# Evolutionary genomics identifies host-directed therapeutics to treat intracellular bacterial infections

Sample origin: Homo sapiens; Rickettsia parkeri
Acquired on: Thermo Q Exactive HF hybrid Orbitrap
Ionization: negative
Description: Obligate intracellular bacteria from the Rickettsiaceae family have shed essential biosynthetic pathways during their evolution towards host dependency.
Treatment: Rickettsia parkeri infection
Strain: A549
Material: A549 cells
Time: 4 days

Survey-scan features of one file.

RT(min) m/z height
2.52 329.2485 8.3e6
2.55 480.3095 2.8e7
2.72 305.2485 7.7e6
2.80 355.2642 4.8e6
2.80 389.2909 2.7e6
2.80 566.3830 2.3e6
2.83 337.2359 2.2e6
2.84 255.2327 1.6e8
2.84 293.1757 3.1e6
2.84 387.2516 3.0e6
2.85 305.2484 1.7e8
2.87 439.3064 1.1e7
2.87 425.2908 5.6e6
2.87 415.2620 4.7e6
2.87 568.3987 2.1e6
2.89 464.3145 3.0e7
2.95 466.3304 2.1e6
2.96 401.2906 4.0e6
2.97 415.3064 8.7e6
2.97 391.2628 3.2e6
3.00 331.2641 8.3e6
3.00 293.2484 2.8e6
3.02 281.2484 2.2e8
3.02 563.5047 3.6e6
3.02 363.2516 3.4e6
3.02 613.5236 2.4e6
3.05 534.3028 2.1e6
3.09 547.3076 3.3e6
3.09 533.2920 2.2e6
3.09 465.3041 2.3e8
3.09 931.6178 7.5e6
3.09 953.5987 2.7e6
3.09 468.3017 2.6e6
3.10 331.2642 4.7e6
3.11 441.3219 2.0e6
3.12 319.2640 8.2e6
3.17 307.2642 2.5e7
3.21 269.2486 4.0e6
3.21 357.2799 2.6e6
3.27 472.3465 3.2e6
3.30 295.2640 2.7e6
3.38 333.2799 2.4e7
3.47 417.3221 3.5e6
3.48 718.2145 2.4e6
3.49 283.2641 4.0e8
3.49 492.3457 1.6e7
3.49 391.2886 1.1e7
3.49 567.5359 9.1e6
3.49 615.5392 6.3e6
3.49 365.2669 5.8e6
3.49 377.2728 4.2e6
3.49 367.2437 2.9e6
3.49 468.3148 2.6e6
3.49 359.2953 2.1e6
3.49 490.3210 2.0e6
3.50 293.1757 4.3e6
3.50 394.2627 3.4e6
3.57 309.2799 3.0e7
3.57 359.2956 3.3e6
3.61 765.4722 3.4e6
3.64 385.3112 2.0e6
3.65 474.3621 5.9e6
3.66 865.5039 6.1e7
3.68 791.4882 2.3e7
3.72 335.2956 8.0e6
3.76 717.4723 6.8e6
3.76 867.5194 3.1e6
3.78 841.5037 6.6e6
3.78 383.3531 3.5e6
3.79 817.5039 2.7e7
3.79 843.5175 3.5e6
3.80 804.5410 2.1e6
3.82 744.4913 3.7e6
3.82 767.4878 2.2e6
3.83 746.2461 2.7e6
3.85 562.3879 3.2e6
3.85 607.4221 3.1e6
3.87 805.4882 6.5e6
3.88 743.4880 8.4e6
3.88 867.5193 2.0e7
3.88 361.3112 3.0e6
3.91 843.5193 1.0e7
3.92 855.5072 2.6e6
3.94 769.5034 7.8e6
3.94 731.5357 2.2e6
3.99 717.4721 2.7e6
3.99 793.5036 2.3e7
4.02 869.5349 2.8e6
4.05 719.4877 1.2e7
4.05 1354.7841 6.8e6
4.05 387.3268 4.4e6
4.07 819.5194 1.2e8
4.10 1151.7062 1.5e7
4.11 311.2955 8.4e6
4.12 745.5037 4.3e7
4.12 502.3937 2.2e6
4.16 845.5349 1.7e7
4.16 869.5349 2.9e6
4.18 831.5043 1.1e7
4.19 881.5198 4.9e6
